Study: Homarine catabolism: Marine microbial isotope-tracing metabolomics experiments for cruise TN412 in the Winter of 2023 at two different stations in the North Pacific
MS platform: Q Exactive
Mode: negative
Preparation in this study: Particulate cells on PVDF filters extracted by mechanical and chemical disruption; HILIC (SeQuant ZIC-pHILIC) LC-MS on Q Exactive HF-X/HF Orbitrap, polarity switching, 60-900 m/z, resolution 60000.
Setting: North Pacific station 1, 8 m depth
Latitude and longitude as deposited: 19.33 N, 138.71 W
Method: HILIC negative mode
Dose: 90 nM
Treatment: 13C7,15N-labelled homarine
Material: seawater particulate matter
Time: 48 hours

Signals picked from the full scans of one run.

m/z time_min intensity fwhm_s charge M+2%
134.960 20.14 4.6e4 21 - -
148.112 20.14 3.3e4 7 - -
256.236 20.14 3.0e4 26 - -
87.019 20.16 3.7e4 13 - -
96.976 20.16 3.2e4 17 - -
214.082 20.17 1.2e5 17 - -
100.985 20.17 1.0e5 398 - -
283.629 20.17 3.5e4 17 - -
186.933 20.17 3.3e4 7 - -
118.926 20.17 2.1e4 7 - -
203.929 20.19 2.9e4 18 - -
212.950 20.19 2.4e4 10 - -
61.027 20.22 1.0e5 9 - -
117.018 20.22 4.6e4 48 - -
157.011 20.22 4.3e4 9 - -
61.017 20.24 1.2e5 21 - -
189.078 20.24 2.9e4 8 - -
226.896 20.27 3.4e4 10 - -
146.071 20.27 2.4e4 10 - -
115.003 20.29 2.3e4 9 - -
61.027 20.32 7.2e4 15 - -
143.071 20.32 2.9e4 9 - -
133.032 20.33 2.4e4 10 - -
136.948 20.33 2.2e4 10 - -
61.001 20.37 2.2e5 3 - -
124.051 20.37 5.0e4 13 - -
144.056 20.37 3.9e4 7 - -
137.035 20.37 3.8e4 18 - -
96.008 20.37 3.6e4 28 - -
304.921 20.37 3.3e4 28 - -
133.040 20.37 2.6e4 11 - -
187.062 20.38 4.0e4 11 - -
156.939 20.38 3.5e4 147 - -
194.930 20.38 3.0e4 15 - -
69.008 20.38 2.8e4 5 - -
188.939 20.38 2.3e4 15 - -
148.112 20.40 3.1e4 9 - -
87.019 20.40 2.8e4 10 - -
61.027 20.43 6.0e4 13 - -
162.067 20.43 4.1e4 12 - -
